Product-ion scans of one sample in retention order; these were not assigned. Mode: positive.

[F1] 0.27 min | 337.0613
62.9821 (25)
72.0810 (19)
80.9479 (30)
132.0031 (161)
134.0185 (13)
138.0524 (64)
146.0185 (51)
160.0344 (35)
164.0293 (34)
175.0452 (88)
178.0083 (53)
182.0423 (16)
189.0608 (15)
203.0764 (146)
204.0242 (280)
217.0559 (66)
221.0525 (18)
221.0869 (60)
233.0507 (58)
235.0670 (17)
247.0663 (65)
261.0455 (36)
279.0558 (171)
293.0718 (15)
337.0612 (1000)

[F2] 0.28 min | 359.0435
62.9821 (76)
132.0029 (95)
134.0186 (45)
138.0523 (44)
146.0186 (47)
160.0346 (32)
199.9904 (187)
204.0241 (149)
226.0058 (38)
243.0327 (23)
255.0324 (82)
257.0478 (82)
269.0479 (550)
270.0522 (23)
271.0633 (23)
283.0276 (24)
287.0585 (174)
301.0376 (137)
315.0533 (45)
359.0435 (1000)

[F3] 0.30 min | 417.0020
80.9479 (85)
180.9038 (47)
199.9904 (336)
255.0333 (108)
269.0472 (64)
323.0195 (76)
337.0367 (67)
359.0448 (113)
381.0255 (1000)
382.0277 (55)

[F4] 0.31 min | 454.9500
80.9480 (337)
96.9215 (101)
396.9908 (1000)
397.9925 (60)
418.9795 (222)
454.9498 (113)

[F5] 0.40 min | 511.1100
199.0759 (42)
209.9514 (40)
225.0550 (72)
240.9642 (42)
243.0649 (164)
287.0548 (524)
305.0652 (95)
331.0446 (1000)
422.8555 (48)

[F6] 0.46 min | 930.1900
87.9074 (49)
132.0656 (281)
160.0602 (1000)
293.0974 (927)
321.8967 (57)
535.8203 (56)

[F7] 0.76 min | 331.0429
56.9652 (527)
109.9912 (42)
125.1071 (82)
128.0022 (50)
142.0172 (69)
146.0125 (47)
157.0289 (49)
164.0224 (93)
172.0280 (80)
181.0651 (58)
182.0341 (54)
187.0745 (45)
190.0386 (46)
197.0602 (56)
199.0394 (50)
199.0754 (256)
201.0549 (59)
217.0865 (147)
225.0543 (796)
231.0652 (90)
238.1072 (51)
243.0651 (876)
261.0750 (155)
269.0439 (429)
287.0545 (1000)
288.0560 (54)
305.0651 (372)
331.0464 (625)

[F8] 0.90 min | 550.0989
57.9301 (44)
140.8662 (49)
146.0597 (220)
188.0705 (1000)
198.0337 (44)
205.0975 (304)
255.7695 (44)
259.2137 (45)
302.0169 (70)
347.2773 (47)

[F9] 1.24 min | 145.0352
84.9598 (185)
97.0075 (101)
102.9702 (46)
118.0649 (125)
122.0192 (1000)

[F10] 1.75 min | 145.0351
84.9597 (152)
97.0075 (105)
102.9701 (43)
122.0191 (1000)

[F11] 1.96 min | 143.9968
84.9598 (1000)
97.0076 (168)
102.9702 (240)
120.0235 (398)
120.9809 (120)
122.0192 (622)

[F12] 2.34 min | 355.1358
60.0384 (54)
190.1221 (260)
191.1253 (74)
226.0133 (75)
272.7432 (75)
296.2016 (66)
355.1361 (1000)

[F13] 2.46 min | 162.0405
54.0202 (39)
84.9599 (745)
88.0216 (319)
102.9702 (108)
116.9661 (103)
139.9822 (366)
140.0295 (65)
162.0407 (1000)

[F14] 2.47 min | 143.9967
78.9971 (56)
84.9597 (1000)
97.0076 (208)
102.9702 (271)
120.0235 (563)
120.9808 (141)
122.0191 (840)

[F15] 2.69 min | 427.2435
50.9056 (53)
65.9385 (64)
69.0450 (953)
82.0453 (70)
117.1489 (91)
136.0174 (77)
299.3188 (74)
369.1376 (83)
427.2435 (1000)

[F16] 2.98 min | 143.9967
84.9597 (1000)
97.0074 (244)
102.9702 (242)
120.0234 (534)
120.9808 (111)
122.0191 (940)

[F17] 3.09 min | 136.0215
60.9266 (21)
91.0545 (33)
93.0700 (35)
107.0491 (45)
107.0859 (33)
121.0881 (37)
136.0214 (1000)

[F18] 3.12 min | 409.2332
69.0450 (776)
74.8842 (31)
263.1752 (74)
409.2331 (1000)

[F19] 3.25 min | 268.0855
171.0335 (48)
189.0434 (77)
209.0497 (50)
227.0589 (461)
245.0693 (1000)
263.0795 (587)

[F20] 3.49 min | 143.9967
60.9580 (63)
78.9972 (40)
79.0179 (48)
84.9597 (855)
97.0076 (266)
102.9703 (227)
120.0235 (545)
120.9807 (121)
122.0191 (1000)

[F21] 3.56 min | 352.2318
249.1933 (466)
292.1985 (1000)
352.2318 (979)

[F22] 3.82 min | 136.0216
50.0672 (16)
67.0545 (26)
91.0545 (41)
93.0698 (27)
95.0852 (32)
107.0853 (48)
121.0891 (25)
136.0216 (1000)

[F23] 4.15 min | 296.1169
69.0658 (53)
90.9489 (54)
95.9953 (53)
126.0183 (65)
129.9298 (52)
141.1061 (63)
170.0398 (66)
176.9389 (71)
182.0453 (51)
204.9343 (80)
232.9281 (1000)
250.9388 (333)
255.0900 (132)
273.1001 (353)
273.1270 (55)
291.1110 (345)

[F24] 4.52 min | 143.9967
60.9579 (99)
79.0179 (133)
84.9597 (632)
88.0232 (119)
97.0076 (238)
102.9702 (164)
120.0235 (397)
120.9807 (87)
121.9661 (188)
122.0191 (1000)

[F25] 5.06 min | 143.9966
56.9652 (105)
60.9580 (104)
62.9294 (140)
70.0128 (67)
79.0180 (926)
84.9597 (666)
88.0231 (741)
97.0074 (182)
102.9702 (203)
103.9555 (99)
120.0234 (326)
120.9648 (112)
120.9809 (104)
121.9661 (902)
122.0191 (1000)

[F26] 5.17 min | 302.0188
58.0655 (41)
70.0652 (240)
71.9295 (55)
84.9593 (64)
90.9477 (150)
99.9477 (54)
111.0917 (44)
112.0994 (1000)
116.9506 (56)
117.9579 (54)
132.9455 (43)
150.9928 (48)
256.8828 (77)
302.0177 (131)

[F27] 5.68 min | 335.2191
52.4714 (50)
91.1876 (61)
103.6658 (62)
114.7268 (63)
154.7757 (71)
201.5035 (71)
210.0908 (78)
335.2175 (1000)

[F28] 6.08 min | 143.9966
56.9652 (141)
60.9580 (109)
62.9294 (201)
70.0129 (98)
79.0180 (835)
84.9598 (621)
88.0232 (597)
97.0075 (124)
102.9704 (156)
103.9557 (118)
120.0236 (208)
120.9648 (106)
121.9661 (1000)
122.0191 (709)

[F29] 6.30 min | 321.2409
69.0450 (699)
81.0702 (225)
95.0857 (212)
111.0438 (259)
166.8784 (182)
259.0795 (197)
321.2440 (1000)

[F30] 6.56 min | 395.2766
64.8863 (53)
395.2767 (1000)

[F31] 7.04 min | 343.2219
51.0624 (43)
70.0653 (108)
90.8831 (64)
112.0993 (753)
121.8496 (60)
130.9669 (66)
149.0850 (61)
184.1512 (61)
184.7949 (58)
188.2425 (59)
218.2097 (65)
302.0177 (328)
343.2218 (1000)

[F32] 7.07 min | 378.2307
150.0392 (74)
252.9531 (68)
337.2056 (331)
355.2168 (1000)
356.2186 (102)
373.2252 (313)

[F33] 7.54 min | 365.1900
90.9475 (42)
279.1028 (177)
281.1180 (307)
283.1358 (41)
299.1291 (277)
301.1458 (1000)
302.1484 (51)
319.1567 (890)
320.1579 (43)
347.2957 (46)

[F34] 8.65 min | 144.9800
62.9294 (197)
103.9555 (109)
121.9660 (1000)
144.9821 (44)

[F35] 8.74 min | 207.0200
80.9480 (71)
113.9635 (48)
115.9640 (1000)
116.9718 (45)
133.9746 (343)
165.9914 (50)
184.0014 (148)

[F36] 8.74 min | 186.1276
88.0214 (95)
117.0352 (17)
121.9668 (18)
122.9644 (81)
145.9802 (25)
172.9407 (15)
186.1277 (1000)

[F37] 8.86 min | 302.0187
55.0860 (46)
70.0654 (257)
72.9375 (69)
90.9478 (105)
112.0995 (1000)
142.8431 (61)
186.0449 (60)

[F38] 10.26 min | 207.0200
115.9640 (1000)
116.9718 (75)
133.9745 (375)
165.9907 (73)
184.0011 (114)

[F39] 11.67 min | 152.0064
88.0042 (1000)
89.0017 (296)
97.0094 (846)
98.0071 (103)
100.0136 (216)
111.0201 (91)
115.9641 (187)
133.9744 (127)
138.9799 (67)
144.8108 (48)

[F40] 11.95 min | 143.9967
56.9653 (138)
60.9581 (109)
61.9282 (79)
62.9295 (169)
70.0127 (122)
79.0181 (1000)
84.9598 (637)
88.0232 (687)
97.0077 (87)
102.9702 (159)
103.9551 (73)
116.9721 (67)
118.9675 (52)
119.9685 (43)
120.0235 (117)
120.9649 (409)
120.9802 (76)
121.9661 (901)
122.0192 (533)

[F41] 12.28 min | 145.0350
84.9599 (107)
97.0077 (108)
121.9661 (182)
122.0192 (1000)

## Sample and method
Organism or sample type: Homo sapiens
Acquired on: Q Exactive
Clinical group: sleep deprivation
Extract: methanol-water (4:1)
Material: blood plasma
Time: Visit2
Sampling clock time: 23:15
Method: C18 positive mode Q Exactive
Title: ONR Primary - Human-Plasma
